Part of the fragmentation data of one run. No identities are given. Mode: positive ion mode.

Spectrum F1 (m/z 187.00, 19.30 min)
Product m/z	181.0293	163.0188	142.0689	105.0490	104.9930	88.0224	83.0864
Abundance	300	276	44	41	789	1000	116

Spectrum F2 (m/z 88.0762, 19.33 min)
Product m/z	88.0766	72.0818	72.0454	71.0695	70.0662
Abundance	1000	213	62	8	251

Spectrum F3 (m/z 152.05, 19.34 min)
Product m/z	152.0479	125.0462	102.8654	89.0605	88.0445	59.0741	59.0503	58.0663
Abundance	1000	6	6	23	5	143	10	111

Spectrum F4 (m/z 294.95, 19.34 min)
Product m/z	294.9526	269.0369	269.0104	250.9886	240.0827	225.0430	184.0197	175.0057	157.0500	128.9538
Abundance	1000	66	15	170	64	17	117	13	24	19

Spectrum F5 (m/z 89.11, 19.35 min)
Product m/z	72.0818	72.0454	70.0662
Abundance	1000	256	221

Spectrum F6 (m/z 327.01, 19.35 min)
Product m/z	251.0008	174.9928	98.9850
Abundance	226	599	1000

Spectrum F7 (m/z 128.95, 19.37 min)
Product m/z	112.0766	87.0675	83.0863	71.0501	70.0409	69.0710	62.9828	59.0500
Abundance	40	1000	112	30	95	53	384	30

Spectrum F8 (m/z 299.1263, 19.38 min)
Product m/z	243.0648	187.0018	153.0139	130.9390	57.0710
Abundance	187	1000	89	361	49

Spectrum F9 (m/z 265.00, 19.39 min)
Product m/z	256.0040	241.9883	223.9775
Abundance	287	1000	442

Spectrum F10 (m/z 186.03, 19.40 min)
Product m/z	181.0294	163.0186	104.9931	88.0224	83.0864
Abundance	899	1000	790	602	31

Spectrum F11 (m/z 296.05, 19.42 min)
Product m/z	269.0356	250.9893	241.9872	240.0827	223.9775	184.0198	128.9543	88.0767
Abundance	467	663	56	460	62	1000	143	168

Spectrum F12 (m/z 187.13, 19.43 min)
Product m/z	187.1270	181.0294	163.0189	142.0689	105.0491	104.9931	88.0225	83.0865
Abundance	1000	126	111	42	30	577	714	90

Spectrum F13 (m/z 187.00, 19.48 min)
Product m/z	181.0296	163.0188	142.0692	105.0489	104.9931	88.0225	83.0865
Abundance	247	308	42	58	745	1000	121

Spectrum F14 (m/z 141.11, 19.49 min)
Product m/z	134.9970	119.0195	116.9866	112.0877	98.9762	98.0722	85.0770	74.0975	71.0614	58.0663
Abundance	228	72	293	1000	233	299	508	51	79	128

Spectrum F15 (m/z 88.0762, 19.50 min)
Product m/z	88.0766	72.0818	72.0454	70.0662
Abundance	1000	209	65	247

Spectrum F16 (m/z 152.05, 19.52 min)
Product m/z	152.0478	93.0705	89.0601	59.0741	59.0503	58.0662
Abundance	1000	5	19	137	10	111

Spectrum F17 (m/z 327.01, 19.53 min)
Product m/z	327.0081	251.0007	174.9928	98.9850
Abundance	35	248	545	1000

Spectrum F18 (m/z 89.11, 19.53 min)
Product m/z	72.0818	72.0454	70.0661
Abundance	1000	293	195

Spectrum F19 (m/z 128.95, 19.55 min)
Product m/z	87.0675	83.0865	70.0409	69.0710	62.9828	55.0553
Abundance	1000	121	142	66	471	54

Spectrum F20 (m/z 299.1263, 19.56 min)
Product m/z	243.0648	187.0019	153.0140	130.9391	128.9540	57.0711
Abundance	192	1000	81	405	45	44

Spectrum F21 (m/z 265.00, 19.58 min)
Product m/z	256.0041	241.9885	223.9777
Abundance	363	1000	482

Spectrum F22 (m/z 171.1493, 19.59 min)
Product m/z	171.1499	89.0719	83.0866	72.0454
Abundance	1000	412	38	193

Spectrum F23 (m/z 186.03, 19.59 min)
Product m/z	181.0294	163.0188	104.9931	88.0225	83.0865
Abundance	949	1000	807	506	64

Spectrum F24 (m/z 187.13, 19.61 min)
Product m/z	187.1271	181.0289	163.0191	142.0691	104.9932	88.0225	83.0865
Abundance	1000	125	112	42	503	731	90

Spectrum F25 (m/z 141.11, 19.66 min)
Product m/z	136.0005	134.9971	116.9868	112.0877	98.9762	98.0723	85.0770	71.0615	58.0663
Abundance	48	216	252	1000	203	297	463	86	99

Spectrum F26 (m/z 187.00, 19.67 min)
Product m/z	181.0296	163.0189	142.0691	104.9932	88.0225	83.0865
Abundance	304	324	66	730	1000	114

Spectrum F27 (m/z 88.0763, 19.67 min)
Product m/z	88.0767	72.0819	72.0455	71.0696	70.0662
Abundance	1000	208	70	8	227

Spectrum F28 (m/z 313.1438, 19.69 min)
Product m/z	272.9708	205.0871	149.0240	92.0586	91.0552
Abundance	153	42	523	45	1000

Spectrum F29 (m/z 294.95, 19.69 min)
Product m/z	294.9531	269.0363	250.9889	240.0825	225.0446	223.9781	187.8822	184.0204	157.0500	128.9541
Abundance	1000	92	145	60	18	18	13	104	32	18

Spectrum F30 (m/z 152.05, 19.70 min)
Product m/z	152.0480	124.1251	95.0498	92.0523	89.0606	65.0972	59.0741	59.0503	58.0663	53.0816
Abundance	1000	6	7	6	31	6	172	25	121	5

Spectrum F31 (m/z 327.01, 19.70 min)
Product m/z	251.0013	174.9929	98.9851
Abundance	222	540	1000

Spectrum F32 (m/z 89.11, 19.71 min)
Product m/z	73.0852	72.0819	72.0455	70.0662
Abundance	30	1000	274	212

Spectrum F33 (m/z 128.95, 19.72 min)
Product m/z	112.0764	87.0675	86.0975	86.0611	83.0865	70.0409	69.0710	62.9828	55.0554
Abundance	36	1000	36	36	132	148	41	434	100

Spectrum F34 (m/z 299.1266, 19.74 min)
Product m/z	243.0648	187.0019	153.0143	130.9391	128.9542	57.0710
Abundance	180	1000	85	398	43	41

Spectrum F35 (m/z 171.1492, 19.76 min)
Product m/z	171.1499	89.0719	83.0866	72.0455
Abundance	1000	485	47	199

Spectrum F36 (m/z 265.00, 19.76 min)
Product m/z	256.0042	241.9884	223.9779
Abundance	303	1000	428

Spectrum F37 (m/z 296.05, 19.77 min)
Product m/z	269.0355	252.0241	250.9889	241.9887	240.0828	223.9780	210.9574	184.0199	128.9540	88.0767
Abundance	582	38	821	139	519	67	56	1000	82	175

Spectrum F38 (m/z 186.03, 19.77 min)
Product m/z	181.0295	163.0189	128.9542	104.9931	88.0225	83.0866
Abundance	1000	978	35	892	725	89

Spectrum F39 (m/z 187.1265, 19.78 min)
Product m/z	187.1271	181.0294	163.0194	142.0691	128.9541	104.9932	88.0225	83.0865
Abundance	1000	134	127	40	36	521	853	108

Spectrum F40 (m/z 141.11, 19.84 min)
Product m/z	134.9971	119.0197	116.9866	112.0877	98.9762	98.0722	85.0771	71.0615	58.0662
Abundance	222	70	243	1000	204	259	482	100	71

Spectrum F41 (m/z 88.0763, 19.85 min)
Product m/z	88.0767	72.0819	72.0455	70.0662
Abundance	1000	205	67	239

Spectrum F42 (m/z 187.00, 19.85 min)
Product m/z	181.0294	163.0190	142.0692	105.0489	104.9932	88.0225	83.0865
Abundance	300	350	53	50	605	1000	127

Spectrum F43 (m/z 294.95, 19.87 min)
Product m/z	294.9528	269.0373	250.9893	240.0826	203.0931	187.9456	184.0200	157.0509	101.0603	88.0768
Abundance	1000	101	162	81	19	13	146	19	15	15

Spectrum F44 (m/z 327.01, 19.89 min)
Product m/z	251.0011	174.9929	98.9851
Abundance	195	525	1000

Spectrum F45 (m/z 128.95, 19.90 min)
Product m/z	112.0762	87.0675	86.0977	83.0866	70.0410	69.0710	62.9829	55.0553
Abundance	38	1000	32	114	62	113	549	62

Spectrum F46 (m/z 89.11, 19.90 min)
Product m/z	72.0819	72.0455	70.0662
Abundance	1000	316	190

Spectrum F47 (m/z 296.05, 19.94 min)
Product m/z	269.0359	250.9889	241.9877	240.0826	223.9773	184.0199	153.8889	128.9540	88.0767	67.9437
Abundance	558	973	39	562	41	1000	43	145	193	37

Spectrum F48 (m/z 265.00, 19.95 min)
Product m/z	256.0043	241.9883	223.9777
Abundance	343	1000	515

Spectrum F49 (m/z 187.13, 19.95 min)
Product m/z	187.1271	181.0294	163.0185	142.0690	128.9544	105.0489	104.9931	88.0225	83.0866
Abundance	1000	117	120	35	37	41	474	708	106

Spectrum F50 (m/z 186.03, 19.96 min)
Product m/z	181.0295	163.0189	104.9931	88.0225	83.0865
Abundance	864	1000	698	433	70

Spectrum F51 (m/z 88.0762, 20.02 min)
Product m/z	88.0766	72.0818	72.0454	71.0695	70.0662
Abundance	1000	183	75	8	242

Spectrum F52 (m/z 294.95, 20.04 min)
Product m/z	294.9528	276.7578	269.0359	250.9890	240.0828	203.0924	184.0194	157.0502	128.9539	88.0769
Abundance	1000	14	120	143	83	31	127	32	51	26

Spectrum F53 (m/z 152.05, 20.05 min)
Product m/z	152.0479	121.9280	107.0863	89.0606	59.0741	58.0662
Abundance	1000	5	6	35	162	105

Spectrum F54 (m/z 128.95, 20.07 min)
Product m/z	112.0760	87.0674	86.0972	83.0864	70.0410	69.0710	62.9828	55.0554
Abundance	33	1000	51	50	104	100	382	39

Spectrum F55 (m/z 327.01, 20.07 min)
Product m/z	251.0009	174.9928	98.9850
Abundance	207	521	1000

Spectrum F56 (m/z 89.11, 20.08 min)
Product m/z	72.0818	72.0454	70.0662
Abundance	1000	269	226

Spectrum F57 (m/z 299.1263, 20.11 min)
Product m/z	243.0642	187.0018	153.0142	130.9390	128.9545	57.0710
Abundance	205	1000	89	427	59	64

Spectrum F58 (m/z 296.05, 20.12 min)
Product m/z	269.0357	250.9885	241.9888	240.0825	223.9787	184.0199	166.0089	128.9542	111.9054	88.0766
Abundance	606	1000	45	564	59	979	50	70	35	181

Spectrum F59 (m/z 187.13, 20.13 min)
Product m/z	187.1270	181.0291	164.0223	163.0187	142.0687	104.9931	88.0225	83.0865
Abundance	1000	105	34	121	33	452	688	88

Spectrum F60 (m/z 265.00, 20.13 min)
Product m/z	256.0039	241.9882	223.9778
Abundance	333	1000	462

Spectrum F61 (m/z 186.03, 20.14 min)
Product m/z	181.0293	163.0188	104.9931	88.0224	83.0864
Abundance	921	1000	637	523	63

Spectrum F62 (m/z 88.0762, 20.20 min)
Product m/z	88.0766	72.0818	72.0454	70.0661
Abundance	1000	202	76	242

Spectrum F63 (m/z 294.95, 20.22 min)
Product m/z	294.9525	269.0353	250.9886	240.0821	184.0203	157.0497	150.8517	128.9539	126.1217	112.9735
Abundance	1000	128	204	56	93	29	12	24	13	13

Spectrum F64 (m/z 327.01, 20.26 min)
Product m/z	251.0011	174.9928	98.9850
Abundance	226	554	1000

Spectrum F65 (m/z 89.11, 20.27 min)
Product m/z	72.0818	72.0454	70.0661
Abundance	1000	255	221

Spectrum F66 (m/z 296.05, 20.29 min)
Product m/z	269.0356	250.9887	241.9884	240.0829	225.2494	204.9747	195.8242	184.0198	128.9546	88.0767
Abundance	589	1000	136	554	37	37	33	886	72	168

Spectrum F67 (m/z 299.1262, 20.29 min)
Product m/z	243.0641	187.0017	153.0138	130.9390
Abundance	180	1000	61	420

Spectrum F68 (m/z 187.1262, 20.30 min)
Product m/z	187.1269	181.0292	163.0186	142.0688	128.9540	104.9930	88.0224	83.0865
Abundance	1000	137	152	50	32	449	753	98

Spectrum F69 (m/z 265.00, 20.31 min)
Product m/z	256.0038	241.9881	223.9775
Abundance	332	1000	432

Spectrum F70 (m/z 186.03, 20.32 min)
Product m/z	186.0332	181.0292	163.0185	104.9930	88.0224	83.0865
Abundance	45	1000	933	543	548	30

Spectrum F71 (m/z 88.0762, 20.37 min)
Product m/z	88.0766	72.0818	72.0454	70.0661
Abundance	1000	208	77	237

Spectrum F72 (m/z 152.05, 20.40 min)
Product m/z	152.0478	90.9006	89.0605	62.9827	59.0740	58.0662
Abundance	1000	5	37	6	135	109

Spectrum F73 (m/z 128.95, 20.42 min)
Product m/z	128.9540	112.0766	87.0674	86.0974	83.0864	71.0503	70.0408	69.0709	62.9829	55.0552
Abundance	1000	20	426	21	65	16	19	61	164	29

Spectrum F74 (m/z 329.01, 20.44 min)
Product m/z	252.9980	251.0011	176.9895	174.9927	98.9850
Abundance	146	77	185	405	1000

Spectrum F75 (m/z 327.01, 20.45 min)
Product m/z	327.0086	251.0010	174.9927	98.9849
Abundance	39	227	545	1000

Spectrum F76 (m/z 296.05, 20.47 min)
Product m/z	269.0351	250.9884	246.2480	241.9880	240.0818	223.9776	212.8797	184.0197	128.9539	88.0766
Abundance	629	863	39	44	516	121	37	1000	66	180

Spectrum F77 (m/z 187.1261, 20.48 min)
Product m/z	187.1269	181.0289	163.0186	142.0688	105.0489	104.9930	88.0224	83.0865
Abundance	1000	120	129	34	39	366	768	95

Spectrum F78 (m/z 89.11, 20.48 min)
Product m/z	72.0818	72.0454	70.0661
Abundance	1000	270	212

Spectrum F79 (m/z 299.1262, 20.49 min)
Product m/z	243.0644	187.0016	153.0140	130.9390	128.9539
Abundance	142	1000	66	370	44

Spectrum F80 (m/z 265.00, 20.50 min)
Product m/z	256.0038	241.9881	223.9774
Abundance	335	1000	457

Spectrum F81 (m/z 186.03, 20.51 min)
Product m/z	186.0334	181.0292	163.0186	104.9930	88.0224	83.0865
Abundance	40	1000	863	518	423	62

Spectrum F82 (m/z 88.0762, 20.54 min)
Product m/z	88.0765	72.0818	72.0454	70.0661
Abundance	1000	202	68	230

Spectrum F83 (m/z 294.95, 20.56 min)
Product m/z	294.9526	269.0342	250.9884	241.9884	240.0819	203.0929	184.0198	157.0506	128.9538	70.8795
Abundance	1000	88	158	17	52	16	106	17	21	12

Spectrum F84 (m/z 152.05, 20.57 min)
Product m/z	152.0477	134.1118	89.1101	89.0605	88.1067	78.9498	59.0740	59.0500	58.0662
Abundance	1000	67	5	22	100	5	134	5	118

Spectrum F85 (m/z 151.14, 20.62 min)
Product m/z	151.1384	135.1151	134.1119	133.1279	89.1101	89.0606	88.1068	87.1005	59.0741	58.0662
Abundance	134	32	773	39	36	77	1000	62	184	115

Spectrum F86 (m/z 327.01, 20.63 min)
Product m/z	327.0080	251.0009	174.9927	98.9850
Abundance	38	250	575	1000

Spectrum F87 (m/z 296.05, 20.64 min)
Product m/z	269.0354	250.9885	241.9881	240.0825	223.9767	184.0197	172.9407	128.9539	88.0766	87.0450
Abundance	568	883	51	410	69	1000	30	33	156	39

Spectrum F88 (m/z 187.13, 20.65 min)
Product m/z	187.1268	181.0295	163.0185	142.0688	104.9930	88.0224	83.0866
Abundance	1000	139	150	43	423	754	70

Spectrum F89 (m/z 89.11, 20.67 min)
Product m/z	72.0818	72.0454	70.0661
Abundance	1000	272	215

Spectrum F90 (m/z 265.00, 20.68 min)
Product m/z	256.0037	241.9881	223.9773
Abundance	334	1000	406

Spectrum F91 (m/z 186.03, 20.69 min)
Product m/z	181.0291	163.0186	104.9930	88.0224	83.0863
Abundance	913	1000	536	500	87

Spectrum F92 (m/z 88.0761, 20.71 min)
Product m/z	88.0766	72.0818	72.0454	70.0661	56.0505
Abundance	1000	189	60	242	11

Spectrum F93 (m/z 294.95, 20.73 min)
Product m/z	294.9526	269.0366	253.1270	250.9884	240.8502	240.0829	203.0922	195.1031	184.0202	125.9462
Abundance	1000	142	24	212	18	102	19	19	127	17

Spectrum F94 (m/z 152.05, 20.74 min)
Product m/z	152.0477	135.1153	134.1118	89.1100	88.1067	87.1005	59.0740
Abundance	168	100	706	94	1000	48	30

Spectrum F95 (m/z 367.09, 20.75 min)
Product m/z	309.0414	195.1025	60.0567	59.0615
Abundance	77	217	44	1000

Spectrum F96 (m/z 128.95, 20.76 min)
Product m/z	112.0764	87.0674	84.0454	83.0865	70.0411	69.0708	62.9827	55.0553
Abundance	59	1000	30	45	103	42	113	45

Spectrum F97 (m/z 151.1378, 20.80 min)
Product m/z	151.1385	135.1155	134.1119	89.1101	88.1068	87.1005
Abundance	141	40	749	34	1000	59

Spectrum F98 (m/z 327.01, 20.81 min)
Product m/z	251.0008	174.9928	98.9850
Abundance	232	578	1000

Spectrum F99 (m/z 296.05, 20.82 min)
Product m/z	269.0355	255.1120	251.1878	250.9890	240.0823	223.9778	184.0197	112.0270	88.0766
Abundance	676	40	44	927	574	88	1000	37	193

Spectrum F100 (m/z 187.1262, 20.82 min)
Product m/z	187.1269	181.0294	163.0188	142.0690	104.9930	88.0224	83.0865
Abundance	1000	139	146	48	323	858	108

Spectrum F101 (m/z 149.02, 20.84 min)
Product m/z	149.0238	133.1055	132.1213	132.0993	121.0289	105.0342	87.1004	86.0943	85.0881	65.0396
Abundance	1000	202	10	120	110	24	271	152	9	19

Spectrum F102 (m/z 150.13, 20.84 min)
Product m/z	134.1117	133.1277	88.1066	87.1004
Abundance	821	32	1000	80

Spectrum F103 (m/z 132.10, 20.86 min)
Product m/z	132.0961	114.0915	88.1067	88.0224	87.1004	86.0909	85.0848
Abundance	1000	43	268	48	387	799	189

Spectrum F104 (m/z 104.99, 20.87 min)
Product m/z	89.0907	88.1067	88.0844	88.0766	87.1004	86.0939	70.0741	70.0661	59.0694	58.0662
Abundance	1000	666	142	283	693	115	63	193	64	224

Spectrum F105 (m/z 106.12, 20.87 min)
Product m/z	106.1171	89.0908	88.1068	88.0846	88.0764	87.1004	71.0804	70.0740	69.0677	58.0662
Abundance	500	1000	215	39	33	47	54	82	31	46

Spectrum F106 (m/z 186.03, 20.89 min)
Product m/z	181.0292	164.0219	163.0186	104.9930	88.0223	83.0864
Abundance	995	50	1000	395	384	55

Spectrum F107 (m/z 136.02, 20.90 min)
Product m/z	136.0220	89.1100	88.1067
Abundance	1000	338	139

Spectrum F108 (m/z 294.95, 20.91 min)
Product m/z	294.9524	269.0356	250.9894	241.9886	240.0825	203.0911	184.0192	181.8352	157.0498	132.9847
Abundance	1000	141	214	32	105	28	168	24	38	24

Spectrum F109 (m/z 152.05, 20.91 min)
Product m/z	152.0477	135.1153	134.1118	89.1100	88.1067	87.1006
Abundance	44	89	665	102	1000	48

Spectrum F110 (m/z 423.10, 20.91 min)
Product m/z	396.0905	272.9705	173.1204	151.1385	134.1118
Abundance	302	1000	635	258	65

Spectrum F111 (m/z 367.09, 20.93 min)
Product m/z	309.0416	195.1023	60.0566	59.0614
Abundance	113	606	35	1000

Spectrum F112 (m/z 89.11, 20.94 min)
Product m/z	89.1100	73.0851	72.0818	72.0454	70.0661	56.0506
Abundance	120	33	1000	256	219	85

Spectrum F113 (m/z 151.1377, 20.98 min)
Product m/z	151.1384	135.1152	134.1118	89.1100	88.1067	87.1005
Abundance	141	34	718	33	1000	54

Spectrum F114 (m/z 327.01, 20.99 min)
Product m/z	327.0091	251.0009	174.9927	98.9849
Abundance	35	198	527	1000

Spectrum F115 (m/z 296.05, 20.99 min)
Product m/z	296.0491	269.0356	253.1324	250.9886	241.9868	240.0822	211.0755	184.0197	88.0766	58.9816
Abundance	45	554	35	830	65	503	62	1000	203	32

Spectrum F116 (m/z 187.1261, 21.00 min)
Product m/z	187.1269	181.0292	163.0186	142.0684	105.0487	104.9930	88.0224	83.0865
Abundance	1000	185	150	36	43	313	815	119

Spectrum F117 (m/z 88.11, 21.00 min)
Product m/z	88.1067	72.0818	72.0454	71.0694	70.0661	59.0804	58.0631	57.0567	56.0506
Abundance	1000	231	80	9	308	11	13	18	85

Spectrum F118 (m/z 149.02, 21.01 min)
Product m/z	149.0238	133.1055	132.0994	121.0291	105.0340	87.1005	86.0943	73.0657	65.0395
Abundance	1000	174	98	133	9	218	118	11	10

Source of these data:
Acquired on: Q Exactive
Preparation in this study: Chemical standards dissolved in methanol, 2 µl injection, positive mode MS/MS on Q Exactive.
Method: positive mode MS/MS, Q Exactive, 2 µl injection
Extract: methanol
Run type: standard
Material: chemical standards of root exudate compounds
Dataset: Library of exudate compounds
